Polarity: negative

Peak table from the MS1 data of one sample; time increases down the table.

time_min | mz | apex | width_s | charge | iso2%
9.23 | 157.870 | 5.1e0 | 7 | - | -
9.23 | 532.088 | 1.2e1 | 5 | - | -
9.23 | 118.990 | 8.9e0 | 6 | - | -
9.23 | 123.896 | 6.7e0 | 3 | - | -
9.24 | 134.899 | 1.1e1 | 3 | - | -
9.24 | 197.801 | 1.0e1 | 8 | - | -
9.24 | 195.815 | 6.1e0 | 4 | - | -
9.25 | 119.909 | 4.1e0 | 4 | - | -
9.26 | 293.179 | 2.7e1 | 3 | - | -
9.26 | 510.022 | 1.4e1 | 4 | - | -
9.26 | 145.924 | 1.2e1 | 5 | - | -
9.26 | 556.992 | 5.1e0 | 5 | - | -
9.26 | 143.987 | 5.1e0 | 4 | - | -
9.27 | 618.044 | 7.1e0 | 3 | - | -
9.28 | 152.894 | 4.1e0 | 4 | - | -
9.29 | 187.977 | 6.1e0 | 3 | - | -
9.29 | 197.855 | 5.1e0 | 5 | - | -
9.29 | 134.986 | 1.4e1 | 8 | - | -
9.29 | 520.046 | 1.4e1 | 5 | - | -
9.29 | 202.921 | 3.0e0 | 4 | - | -
9.30 | 556.002 | 1.3e1 | 8 | - | -
9.31 | 134.895 | 1.7e1 | 4 | - | -
9.31 | 237.108 | 1.0e1 | 5 | - | -
9.31 | 675.989 | 9.4e0 | 2 | - | -
9.32 | 103.921 | 1.3e1 | 10 | - | -
9.32 | 580.068 | 5.1e0 | 4 | - | -
9.33 | 127.870 | 2.1e1 | 5 | - | -
9.33 | 187.845 | 7.1e0 | 6 | - | -
9.34 | 501.122 | 1.2e1 | 4 | - | -
9.34 | 118.900 | 5.1e0 | 5 | - | -
9.34 | 144.921 | 1.3e1 | 6 | - | -
9.35 | 153.872 | 9.5e0 | 4 | - | -
9.36 | 512.003 | 5.1e0 | 5 | - | -
9.36 | 646.994 | 5.1e0 | 5 | - | -
9.37 | 100.934 | 2.3e1 | 5 | - | -
9.37 | 170.832 | 1.4e1 | 5 | - | -
9.37 | 197.808 | 1.1e1 | 4 | - | -
9.37 | 163.854 | 9.2e0 | 6 | - | -
9.37 | 187.980 | 5.1e0 | 6 | - | -
9.38 | 168.981 | 6.1e0 | 5 | - | -
